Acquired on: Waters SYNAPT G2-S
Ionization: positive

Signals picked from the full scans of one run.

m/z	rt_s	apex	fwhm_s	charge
489.102	327	1.3e4	4	-
313.070	327	7.3e3	4	-
374.253	329	1.7e4	6	1
705.381	330	1.6e4	5	1
323.058	335	1.1e4	9	1
398.253	345	1.4e4	4	-
1097.721	350	1.4e5	4	-
1097.663	350	1.4e5	4	-
1166.203	350	1.3e5	4	-
1097.780	350	1.3e5	4	-
1097.604	350	1.2e5	4	-
1097.839	350	1.2e5	4	-
1166.266	350	1.2e5	4	-
1166.329	350	1.2e5	4	1
1166.391	350	1.1e5	5	-
1036.792	350	1.1e5	7	-
1166.141	350	1.1e5	4	-
1036.737	350	1.1e5	4	-
1036.682	350	1.0e5	4	-
1097.544	350	1.0e5	5	-
1097.899	350	9.6e4	4	-
1166.078	350	9.3e4	4	-
1036.626	350	7.9e4	4	3
982.277	350	7.4e4	4	-
1097.486	350	7.3e4	4	-
1097.957	350	7.3e4	5	-
982.224	350	7.0e4	4	-
982.330	350	6.9e4	4	-
1166.016	350	6.2e4	4	2
1037.015	350	6.2e4	4	-
1036.570	350	6.1e4	4	3
1098.016	350	5.9e4	4	-
1166.579	350	5.9e4	4	-
982.383	350	5.8e4	5	-
982.172	350	5.8e4	5	-
1097.427	350	5.3e4	4	-
982.119	350	5.1e4	4	-
982.436	350	5.0e4	5	-
1037.070	350	4.8e4	5	-
1098.075	350	4.8e4	4	-
1165.953	350	4.5e4	4	2
1036.515	350	4.3e4	4	3
982.066	350	4.1e4	4	-
1166.642	350	4.1e4	4	-
982.489	350	3.9e4	5	-
933.264	350	3.6e4	4	-
933.213	350	3.6e4	4	-
1037.126	350	3.3e4	5	-
1097.367	350	3.3e4	5	1
1165.890	350	3.3e4	4	-
982.541	350	3.2e4	4	-
933.314	350	3.1e4	4	-
933.163	350	3.0e4	5	-
933.113	350	3.0e4	6	-
1166.704	350	2.9e4	4	-
1098.132	350	2.9e4	4	-
982.014	350	2.4e4	5	-
1036.459	350	2.4e4	4	-
933.365	350	2.3e4	4	-
982.594	350	2.3e4	4	-
1098.192	350	2.3e4	4	-
933.063	350	2.2e4	4	-
1166.766	350	2.1e4	4	-
933.413	350	2.0e4	4	-
1165.827	350	2.0e4	3	-
933.013	350	1.9e4	5	-
1097.309	350	1.8e4	5	1
1099.959	350	1.7e4	5	-
1036.399	350	1.5e4	8	-
1098.251	350	1.5e4	9	-
981.960	350	1.4e4	5	-
1168.642	350	1.3e4	9	-
1168.573	350	1.3e4	5	-
888.823	350	1.3e4	4	-
1099.896	350	1.3e4	6	-
1172.703	350	1.0e4	9	-
888.775	350	1.0e4	4	-
1103.545	350	1.0e4	7	-
1103.484	350	1.0e4	6	-
982.700	350	9.9e3	8	-
1103.427	350	9.3e3	5	-
982.752	350	9.0e3	5	-
1103.781	350	8.5e3	6	-
1103.600	350	8.4e3	8	1
1103.718	350	8.2e3	11	-
1172.577	350	8.0e3	5	-
1042.124	350	7.6e3	4	-
1042.291	350	7.5e3	6	-
1042.180	350	7.5e3	6	-
1105.429	350	6.9e3	8	-
982.647	351	1.6e4	5	-
1168.703	351	1.3e4	6	-
1099.721	351	1.3e4	9	-
932.963	351	1.2e4	4	2
1038.958	351	1.2e4	6	-
1168.510	351	1.1e4	9	-
1038.788	351	9.8e3	8	-
984.329	351	8.9e3	5	-
888.682	351	8.8e3	4	-
1099.662	351	8.6e3	6	-
